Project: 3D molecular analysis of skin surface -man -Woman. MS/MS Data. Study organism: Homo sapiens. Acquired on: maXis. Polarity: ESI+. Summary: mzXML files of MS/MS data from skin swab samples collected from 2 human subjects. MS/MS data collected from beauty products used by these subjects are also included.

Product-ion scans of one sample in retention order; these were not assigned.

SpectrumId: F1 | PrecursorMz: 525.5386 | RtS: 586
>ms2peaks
107.9690/564
184.8882/692
210.9148/512
226.9502/948
309.8773/627
381.3007/589
393.2037/538
522.6140/999
522.6731/602
523.2660/666

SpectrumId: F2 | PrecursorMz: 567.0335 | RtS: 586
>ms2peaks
129.9897/142
226.9517/765
227.9520/177
256.2609/142
294.9403/477
295.9396/161
362.9282/999
430.9089/364
547.0980/161
563.9431/187

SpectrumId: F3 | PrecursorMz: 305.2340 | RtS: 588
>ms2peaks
84.8865/576
134.9819/593
202.0091/677
214.1342/660
235.1747/525
236.9815/525
279.2281/999
301.9388/559
303.1027/660
303.1432/593

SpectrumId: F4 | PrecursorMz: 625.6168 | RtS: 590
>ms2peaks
135.0093/914
158.9654/779
226.9521/762
257.1013/779
289.1624/711
430.9042/999
526.8185/779
552.7039/880
561.2504/745
588.2961/745

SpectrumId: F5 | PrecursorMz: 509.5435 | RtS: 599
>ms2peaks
226.9505/276
271.9768/241
303.3085/241
360.2175/290
376.8553/220
398.8124/305
425.1861/269
442.8607/276
465.1638/298
507.3149/999

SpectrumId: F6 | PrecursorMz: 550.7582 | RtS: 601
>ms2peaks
141.9088/409
177.0644/330
216.0950/464
271.1477/346
298.3453/999
299.3578/330
351.1185/456
401.9226/338
534.2484/315
548.7171/291

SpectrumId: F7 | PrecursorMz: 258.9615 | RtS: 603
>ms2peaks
122.9237/290
157.0919/248
192.9993/376
237.0787/333
256.9162/316
257.1140/418
257.2466/999

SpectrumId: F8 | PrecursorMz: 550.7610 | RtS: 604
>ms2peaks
161.9369/579
265.9499/545
288.1922/545
296.3492/534
298.3387/999
299.3470/863
378.8903/545
394.9043/590
530.0706/556
548.3295/568

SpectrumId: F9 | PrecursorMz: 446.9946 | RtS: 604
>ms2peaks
174.9392/287
177.8726/339
242.9237/348
303.1562/330
378.8996/999
379.9128/513
381.0581/374
381.2984/339
444.8017/426
445.2802/304
